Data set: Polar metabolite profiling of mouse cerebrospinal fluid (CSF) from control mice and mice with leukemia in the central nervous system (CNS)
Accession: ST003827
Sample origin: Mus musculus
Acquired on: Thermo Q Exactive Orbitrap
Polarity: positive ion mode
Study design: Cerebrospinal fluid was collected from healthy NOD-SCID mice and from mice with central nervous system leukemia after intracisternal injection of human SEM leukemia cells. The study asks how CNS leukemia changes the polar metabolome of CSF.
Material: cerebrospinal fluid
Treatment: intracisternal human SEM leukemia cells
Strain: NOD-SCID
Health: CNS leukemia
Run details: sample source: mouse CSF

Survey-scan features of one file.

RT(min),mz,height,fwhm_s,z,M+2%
7.62,336.164,8.3e5,21,-,-
7.62,377.087,6.5e5,16,-,-
7.62,106.090,3.0e5,13,-,-
7.62,112.095,2.7e5,33,-,-
7.65,197.044,6.1e5,27,-,-
7.65,113.023,3.2e5,37,-,-
7.65,140.126,3.2e5,21,-,-
7.68,273.107,1.9e6,40,-,-
7.68,247.165,1.2e6,19,-,-
7.68,209.044,5.1e5,22,-,-
7.68,238.072,4.3e5,16,-,-
7.68,283.128,4.0e5,27,-,-
7.68,147.084,4.0e5,19,-,-
7.68,173.044,3.8e5,30,-,-
7.68,263.095,3.7e5,56,-,-
7.68,106.082,3.5e5,10,-,-
7.68,100.075,2.0e5,10,-,-
7.70,190.084,5.6e5,16,-,-
7.73,189.096,4.8e5,8,-,-
7.76,162.105,1.9e6,11,-,-
7.76,162.102,8.5e5,19,-,-
7.76,162.166,6.0e5,21,-,-
7.76,282.060,5.5e5,41,-,-
7.76,162.123,4.7e5,18,-,-
7.76,134.081,4.2e5,33,-,-
7.76,426.102,3.4e5,19,-,-
7.76,192.076,3.0e5,17,-,-
7.76,274.110,3.0e5,13,-,-
7.76,135.055,2.9e5,13,-,-
7.78,422.194,2.2e6,33,1,-
7.78,162.119,2.0e6,21,-,-
7.78,285.071,8.1e5,33,-,-
7.78,293.105,7.3e5,25,-,-
7.78,200.103,6.1e5,24,-,-
7.78,302.134,4.3e5,40,-,-
7.78,112.112,4.1e5,68,-,-
7.78,224.112,3.9e5,19,-,-
7.78,201.050,3.8e5,30,-,-
7.78,178.049,3.5e5,25,-,-
7.81,208.060,5.3e5,45,-,-
